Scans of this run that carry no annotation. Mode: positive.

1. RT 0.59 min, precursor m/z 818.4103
105.0702 / 1
119.0857 / 10
135.0802 / 2
267.1222 / 2
281.1373 / 6
295.1178 / 1
387.1803 / 29
397.2011 / 1
404.2069 / 20
415.2116 / 100
432.2379 / 60
818.4112 / 36

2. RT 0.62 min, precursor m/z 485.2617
71.0617 / 32
98.9755 / 1
119.0833 / 2
124.9911 / 2
185.0104 / 1
283.1727 / 3
283.1914 / 1
284.1737 / 1
305.0673 / 1
397.0247 / 1
425.0533 / 1
425.1249 / 3
425.1406 / 1
440.2112 / 1
450.3477 / 2
468.3690 / 5
485.2616 / 100

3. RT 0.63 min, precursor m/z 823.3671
409.1611 / 18
437.1923 / 100
453.1672 / 4
823.3688 / 43

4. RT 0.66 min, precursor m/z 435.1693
107.0866 / 2
108.0890 / 2
119.0856 / 27
120.0890 / 23
121.0915 / 7
122.0962 / 1
133.0632 / 1
135.0804 / 9
136.0839 / 9
137.0859 / 5
138.0904 / 2
165.0310 / 2
183.0421 / 4
229.0028 / 9
282.1425 / 2
283.1439 / 5
284.1466 / 4
297.1277 / 1
298.1263 / 1
379.1105 / 2
400.2108 / 2
417.2179 / 15
418.2217 / 100
435.1688 / 20

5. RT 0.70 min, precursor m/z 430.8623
105.0699 / 4
107.0846 / 3
111.0429 / 4
116.0568 / 2
119.0848 / 20
120.0840 / 2
120.0934 / 3
129.0581 / 2
133.0645 / 100
133.0959 / 1
134.0689 / 5
135.0797 / 7
136.0820 / 2
145.0583 / 1
147.0642 / 2
151.0756 / 6
243.1097 / 1
263.1234 / 3
263.1362 / 2
264.1227 / 1
264.1380 / 1
279.1204 / 34
280.1213 / 9
281.1450 / 2
297.1313 / 76
329.0036 / 18
382.1868 / 2
395.1936 / 1
395.3017 / 2
396.1918 / 6
413.1902 / 14
413.3154 / 3
414.1990 / 16
415.2138 / 21

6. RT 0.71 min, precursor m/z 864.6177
120.0888 / 9
135.0788 / 18
279.1280 / 9
281.1468 / 8
297.1269 / 12
298.1310 / 15
299.1444 / 8
415.2065 / 57
416.1819 / 7
416.2015 / 10
416.2268 / 22
417.2216 / 53
431.2028 / 5
432.2276 / 19
432.2473 / 38
433.2188 / 18
433.2420 / 34
437.1923 / 16
438.1959 / 8
449.1570 / 8
449.2190 / 18
449.2420 / 16
449.3020 / 5
450.1787 / 41
450.2372 / 60
450.2726 / 17
451.1982 / 9
453.1644 / 100
454.1774 / 6
455.1637 / 10
459.2773 / 5
679.5745 / 13
689.6451 / 26
804.2971 / 16
804.3467 / 19
805.0338 / 6

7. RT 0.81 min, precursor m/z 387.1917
71.0515 / 1
83.0501 / 3
84.0545 / 1
105.0702 / 3
130.0769 / 1
133.0641 / 2
159.1208 / 1
173.0380 / 1
173.1318 / 2
175.0145 / 26
181.0298 / 1
183.1166 / 1
227.0473 / 2
228.0511 / 1
229.1091 / 1
231.0780 / 3
257.0570 / 3
258.0576 / 3
275.0698 / 7
313.1215 / 10
314.1223 / 31
327.0781 / 2
331.1310 / 71
352.2026 / 1
352.2898 / 1
369.2042 / 1
370.1866 / 44
387.1945 / 100

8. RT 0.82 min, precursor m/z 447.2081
69.0367 / 1
105.0727 / 1
107.0842 / 1
119.0859 / 14
120.0898 / 7
128.0649 / 1
129.0594 / 2
133.1023 / 10
134.1043 / 6
135.0816 / 5
136.0811 / 2
147.0638 / 1
147.1153 / 1
149.0952 / 6
150.1001 / 4
165.0306 / 7
175.0117 / 1
231.0842 / 1
241.0607 / 2
282.1395 / 3
295.1492 / 3
296.1513 / 2
296.1685 / 1
297.1263 / 4
309.1454 / 2
331.1248 / 4
353.1886 / 14
365.1446 / 1
387.1978 / 7
391.1407 / 3
412.2295 / 1
416.2142 / 4
429.2049 / 2
429.2219 / 3
430.2305 / 76
447.2061 / 100

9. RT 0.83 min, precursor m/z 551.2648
59.0629 / 5
136.9415 / 2
137.0707 / 3
357.0675 / 1
417.0468 / 1
453.1697 / 44
491.1229 / 16
513.1814 / 1
533.1008 / 1
551.2656 / 100

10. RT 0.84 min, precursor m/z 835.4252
287.1449 / 2
419.1842 / 2
420.1910 / 3
420.2200 / 2
421.2183 / 100
437.1927 / 33
835.4137 / 83

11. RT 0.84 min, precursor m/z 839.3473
423.1567 / 4
424.1625 / 6
424.2433 / 1
425.1444 / 65
425.2247 / 2
437.1877 / 1
437.2071 / 2
453.1669 / 100
454.1702 / 6
455.1700 / 12
803.2953 / 2
839.3517 / 46

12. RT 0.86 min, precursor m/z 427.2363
59.0632 / 22
89.0570 / 1
133.0888 / 1
283.1757 / 1
284.1750 / 1
367.1688 / 1
410.1906 / 1
410.3216 / 4
410.4064 / 2
427.2357 / 100

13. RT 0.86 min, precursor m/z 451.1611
117.0110 / 2
119.0874 / 2
120.0863 / 1
147.0194 / 1
165.0292 / 3
165.0891 / 1
175.0144 / 4
181.0270 / 1
227.0533 / 1
231.0782 / 2
275.0664 / 4
310.2532 / 1
313.1283 / 2
321.0296 / 4
331.1303 / 18
337.1110 / 1
337.1260 / 2
339.0367 / 3
369.1880 / 2
377.0967 / 7
387.1709 / 1
387.1939 / 8
391.1655 / 2
395.1030 / 19
406.1642 / 1
433.1561 / 9
434.1828 / 9
451.1632 / 100

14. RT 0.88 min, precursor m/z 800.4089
119.0852 / 10
133.0628 / 1
135.0798 / 3
251.1310 / 2
281.1389 / 7
295.1127 / 1
313.1199 / 8
351.1921 / 2
369.1832 / 51
385.2045 / 2
386.2104 / 32
397.1899 / 4
399.1935 / 6
402.2214 / 2
415.2105 / 100
416.2168 / 2
432.2361 / 39
437.1882 / 1
438.1935 / 1
449.1473 / 3
453.1692 / 1
454.1766 / 1
800.4136 / 55

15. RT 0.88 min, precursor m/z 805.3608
391.1775 / 15
407.1809 / 1
421.2159 / 1
437.1929 / 100

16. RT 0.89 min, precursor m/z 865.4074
415.2063 / 1
416.2129 / 2
432.2398 / 2
433.1697 / 2
433.1918 / 1
434.1795 / 3
436.1779 / 1
437.1944 / 35
438.1980 / 1
449.7675 / 1
450.2191 / 1
451.1535 / 46
451.2083 / 100
451.2856 / 2
453.1681 / 59
467.1887 / 1
467.2324 / 1
480.2369 / 2
481.1945 / 2
481.2152 / 1
680.5724 / 1
803.2853 / 1
805.2921 / 3
865.4096 / 97

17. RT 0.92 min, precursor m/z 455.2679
59.0627 / 100
283.2839 / 4
453.7220 / 5

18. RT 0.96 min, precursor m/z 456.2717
59.0621 / 100
60.0657 / 10
88.1110 / 23
119.0850 / 22
156.1377 / 22
261.1153 / 8
263.1306 / 4
284.2996 / 6
305.1712 / 5
344.9352 / 4
353.9896 / 35
362.9710 / 7
397.1954 / 16
439.2423 / 19

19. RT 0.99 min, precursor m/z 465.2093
59.0632 / 22
119.0901 / 6
133.0654 / 7
175.0152 / 3
187.1077 / 9
301.1300 / 8
301.1477 / 7
349.0881 / 8
349.1038 / 14
383.1161 / 3
385.2840 / 3
385.2935 / 4
405.1636 / 100
405.2028 / 3
407.1887 / 8
447.1577 / 6
448.2138 / 12
448.2723 / 3

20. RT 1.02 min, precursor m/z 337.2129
59.0622 / 61
105.0710 / 2
115.0745 / 1
119.0840 / 2
128.0588 / 1
129.0694 / 1
131.0861 / 1
133.0633 / 12
142.0789 / 1
144.0972 / 3
157.1038 / 1
159.1179 / 7
166.9688 / 1
183.1056 / 1
187.1143 / 4
201.0448 / 1
216.9491 / 4
277.1502 / 2
277.2277 / 1
279.0919 / 6
279.1958 / 1
305.1950 / 2
319.2449 / 2
319.2836 / 3
337.2114 / 100

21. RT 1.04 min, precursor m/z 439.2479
83.0492 / 1
85.0273 / 1
85.0682 / 1
95.0473 / 2
111.0436 / 7
113.0594 / 3
117.0743 / 1
119.0854 / 100
129.0501 / 2
133.0634 / 13
151.0770 / 1
171.1243 / 1
229.1177 / 3
256.9751 / 2
261.1101 / 74
263.1300 / 10
305.1720 / 24
318.9668 / 6
319.1451 / 9
378.1365 / 1
378.9336 / 6
379.1238 / 2
379.1367 / 1
397.1953 / 5

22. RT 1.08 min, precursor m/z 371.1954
59.0629 / 85
85.0327 / 1
88.1141 / 1
119.0842 / 1
129.0572 / 3
145.1015 / 3
157.1028 / 4
159.1149 / 1
173.1324 / 1
175.0090 / 1
185.1316 / 3
203.1460 / 2
221.1548 / 2
237.1470 / 1
268.2660 / 18
315.1422 / 2
371.1994 / 100

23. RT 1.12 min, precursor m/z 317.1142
57.0728 / 2
81.0723 / 3
82.0732 / 2
93.0703 / 1
97.0620 / 1
97.1035 / 1
98.1073 / 1
98.9739 / 1
109.1022 / 2
123.1166 / 1
134.1002 / 1
136.1205 / 2
138.1308 / 1
151.1121 / 1
152.1516 / 2
155.1394 / 2
162.1340 / 1
170.1248 / 1
176.1487 / 3
190.1696 / 2
194.1579 / 2
213.2442 / 3
235.2445 / 2
236.2472 / 3
245.2195 / 1
246.2293 / 5
254.2547 / 2
256.9668 / 10
257.2657 / 2
264.2336 / 4
264.2459 / 7
281.2464 / 8
282.2512 / 60
299.2655 / 3
300.2607 / 32
317.1144 / 100

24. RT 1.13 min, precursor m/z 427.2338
59.0631 / 15
88.1115 / 2
89.1198 / 1
119.0872 / 4
121.0607 / 1
133.0665 / 2
133.0896 / 1
223.1198 / 1
262.9816 / 1
286.2440 / 8
315.1803 / 4
345.2467 / 1
395.1753 / 1
395.1926 / 2
409.2883 / 2
427.2372 / 100

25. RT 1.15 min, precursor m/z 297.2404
55.0546 / 2
57.0763 / 2
59.0639 / 2
81.0704 / 3
97.1016 / 2
105.0694 / 2
116.0540 / 2
121.0276 / 6
121.1042 / 3
131.0871 / 2
133.0659 / 5
135.1146 / 7
137.0942 / 2
147.1183 / 2
149.0226 / 100
149.1307 / 2
149.1910 / 2
150.0256 / 88
163.1156 / 2
166.0083 / 2
194.1190 / 2
195.1389 / 2
195.9165 / 2
199.1449 / 2
205.0869 / 9
206.0860 / 23
219.1738 / 2
223.1049 / 3
233.2182 / 2
241.1289 / 3
243.2121 / 3
261.2117 / 5
261.2302 / 6
279.1624 / 3
279.2346 / 37
280.1624 / 54

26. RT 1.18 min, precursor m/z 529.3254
59.0613 / 6
73.0666 / 1
133.0890 / 4
177.1094 / 3
340.2917 / 2
371.2213 / 2
388.2596 / 1
388.2817 / 5
398.3255 / 1
425.0276 / 2
428.2708 / 1
437.2730 / 1
456.2788 / 3
456.3051 / 1
473.1690 / 3
512.2872 / 3
512.3113 / 1
512.3871 / 9
512.4088 / 1
527.6760 / 1
527.7003 / 1
529.3244 / 100

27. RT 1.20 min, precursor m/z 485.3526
59.0625 / 6
59.0786 / 1
71.0616 / 7
88.1090 / 2
88.1174 / 5
89.0551 / 1
89.0612 / 1
89.1151 / 3
89.1217 / 1
133.0860 / 3
177.1038 / 1
177.1194 / 2
221.1328 / 1
230.2227 / 1
313.2722 / 5
327.1877 / 1
343.2195 / 1
365.2231 / 1
383.1227 / 2
384.1557 / 1
384.2341 / 2
392.7412 / 6
393.2544 / 1
432.3478 / 3
467.2699 / 2
468.3553 / 16
468.3747 / 5
485.3556 / 100

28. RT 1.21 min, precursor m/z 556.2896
89.0591 / 2
124.0149 / 2
125.0976 / 2
133.0880 / 2
155.1074 / 2
157.0497 / 2
171.0641 / 3
185.0809 / 5
199.0974 / 2
213.1111 / 2
228.1387 / 3
229.1432 / 2
257.1382 / 34
266.1508 / 4
273.1352 / 12
285.0644 / 4
327.2022 / 1
336.1540 / 2
354.1263 / 2
369.1579 / 4
371.2274 / 11
380.1449 / 19
396.1395 / 1
397.1495 / 8
398.1591 / 14
414.1541 / 6
415.2744 / 11
496.1505 / 1
496.1698 / 3
496.2043 / 3
496.2801 / 2
496.3089 / 5
497.2078 / 1
522.2809 / 15
539.4104 / 3
556.2885 / 100

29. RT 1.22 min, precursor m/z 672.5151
274.2737 / 100
304.3000 / 2
491.1798 / 2
531.2465 / 1
543.2057 / 2
590.3130 / 2
590.3479 / 1
599.2413 / 4
599.2737 / 1
655.3149 / 23
672.5182 / 23

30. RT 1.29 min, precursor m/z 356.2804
57.0729 / 3
59.0633 / 6
88.1126 / 4
89.0587 / 3
93.0717 / 2
117.0724 / 2
119.0853 / 5
121.0642 / 18
123.1164 / 2
129.0665 / 1
130.0725 / 2
133.0672 / 2
133.0840 / 5
141.0715 / 2
145.0993 / 16
147.1111 / 2
161.1270 / 1
165.0876 / 19
171.1179 / 18
179.1429 / 2
183.1007 / 6
187.1164 / 2
189.1248 / 33
205.1163 / 6
205.1346 / 2
227.0663 / 1
227.1268 / 100
239.1544 / 1
303.2315 / 2
303.2664 / 3
321.2440 / 5
321.2839 / 3
339.1942 / 8
339.2503 / 19
339.2848 / 10
356.2775 / 80

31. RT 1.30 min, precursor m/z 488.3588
57.0728 / 1
74.0965 / 2
89.0601 / 2
119.0846 / 21
121.0650 / 3
133.0641 / 37
135.0785 / 8
141.0925 / 2
147.0658 / 1
151.0744 / 1
159.1154 / 2
165.0901 / 3
177.1258 / 8
187.1153 / 2
191.1046 / 1
193.1415 / 1
209.1147 / 1
231.1011 / 17
233.1156 / 3
233.1859 / 4
249.1107 / 55
277.2131 / 7
281.1364 / 3
291.1595 / 10
295.1228 / 4
309.1678 / 16
321.2417 / 2
359.2038 / 19
383.1819 / 3
408.3775 / 1
415.2108 / 27
425.2227 / 3
425.2426 / 4
471.2741 / 38
471.3323 / 44
488.3532 / 100

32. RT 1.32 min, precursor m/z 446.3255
59.0633 / 3
85.0259 / 2
89.0597 / 1
109.1017 / 1
119.0840 / 2
133.0661 / 1
219.1006 / 1
235.0961 / 1
281.1539 / 1
303.2277 / 1
316.1878 / 1
387.2496 / 70
411.2114 / 4
415.2049 / 1
429.2336 / 3
429.2971 / 1
429.3205 / 3
446.3274 / 100

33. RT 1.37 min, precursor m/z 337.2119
59.0624 / 100
133.0625 / 1
201.0451 / 1
214.9548 / 3
279.0919 / 5
319.2619 / 2
337.2125 / 71

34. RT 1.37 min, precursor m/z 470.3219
88.1124 / 2
89.0603 / 2
411.2486 / 100
453.2084 / 1
470.3275 / 78

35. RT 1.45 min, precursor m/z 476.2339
88.1114 / 1
89.0674 / 2
147.1221 / 1
161.0361 / 2
201.1170 / 1
215.1393 / 3
223.0415 / 2
243.0178 / 2
287.2419 / 1
311.1825 / 1
313.2821 / 2
319.0590 / 2
335.1750 / 3
375.1100 / 2
413.2907 / 1
419.0739 / 3
429.8004 / 2
429.8277 / 2
431.1746 / 100
433.2290 / 2
441.3081 / 3
459.2804 / 7
476.2332 / 62

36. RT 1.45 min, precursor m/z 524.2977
88.0379 / 1
98.9850 / 1
106.0506 / 2
155.0083 / 2
173.0171 / 1
195.0061 / 1
199.1113 / 2
247.2394 / 1
265.2499 / 2
339.2867 / 54
352.2876 / 4
383.2401 / 1
401.2537 / 1
419.2593 / 6
451.1458 / 1
451.1669 / 2
463.2077 / 2
463.2310 / 2
481.2353 / 13
506.2875 / 10
507.2331 / 1
524.2906 / 100

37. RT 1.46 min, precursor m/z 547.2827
59.0627 / 8
85.1042 / 1
86.1033 / 2
89.0594 / 2
119.0851 / 7
121.0642 / 2
133.0859 / 5
134.0866 / 1
147.0762 / 1
165.0897 / 2
177.1135 / 2
184.0717 / 12
185.0732 / 5
209.1135 / 3
247.2065 / 3
248.2129 / 5
274.2286 / 2
291.2357 / 4
292.2384 / 9
335.2593 / 2
336.2544 / 4
383.1484 / 6
403.2284 / 5
404.2333 / 8
413.1903 / 2
425.1673 / 1
442.3336 / 2
486.3498 / 1
529.3734 / 4
529.3970 / 3
530.3754 / 57
547.2799 / 100

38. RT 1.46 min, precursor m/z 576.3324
88.1119 / 14
149.0234 / 17
150.0219 / 6
205.0903 / 5
206.0916 / 6
207.0966 / 3
279.1574 / 19
280.1641 / 23
280.2602 / 5
281.1658 / 10
281.1740 / 5
298.2817 / 10
413.2721 / 7
425.2144 / 4
427.3066 / 4
435.2439 / 4
455.1800 / 32
459.2567 / 8
479.1615 / 6
479.1918 / 7
479.3924 / 25
479.4442 / 5
496.4114 / 11
496.4271 / 31
515.3578 / 5
516.2402 / 44
517.3561 / 18
518.3041 / 13
518.3272 / 23
518.3422 / 5
533.2089 / 3
533.2369 / 15
533.2695 / 3
535.3232 / 5
559.3768 / 22
576.3344 / 100

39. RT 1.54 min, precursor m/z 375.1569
57.0694 / 1
59.0620 / 5
87.0499 / 1
97.0756 / 3
105.0696 / 1
129.0748 / 5
129.0900 / 4
133.0650 / 5
133.0940 / 4
141.0660 / 8
142.0774 / 28
157.0994 / 36
173.0563 / 42
219.1453 / 2
225.0825 / 23
229.9339 / 3
274.1687 / 6
291.1823 / 3
294.2194 / 5
329.2035 / 4
339.1509 / 1
356.9974 / 1
358.2586 / 2
375.1589 / 100

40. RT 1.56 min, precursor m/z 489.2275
59.0619 / 14
74.1051 / 1
105.0692 / 22
107.0873 / 2
119.0532 / 3
119.0815 / 5
119.0925 / 1
120.0912 / 5
135.0836 / 4
179.1040 / 2
211.0642 / 2
249.1146 / 7
301.1369 / 7
369.1652 / 4
383.1375 / 1
415.2167 / 10
416.2147 / 28
431.1772 / 2
446.2447 / 2
446.2685 / 5
472.2694 / 2
472.2878 / 2
489.2318 / 100

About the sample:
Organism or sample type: Mus musculus
Time: 16 weeks of age
Treatment: control diet
Strain: C57BL/6
Material: sciatic nerve
Data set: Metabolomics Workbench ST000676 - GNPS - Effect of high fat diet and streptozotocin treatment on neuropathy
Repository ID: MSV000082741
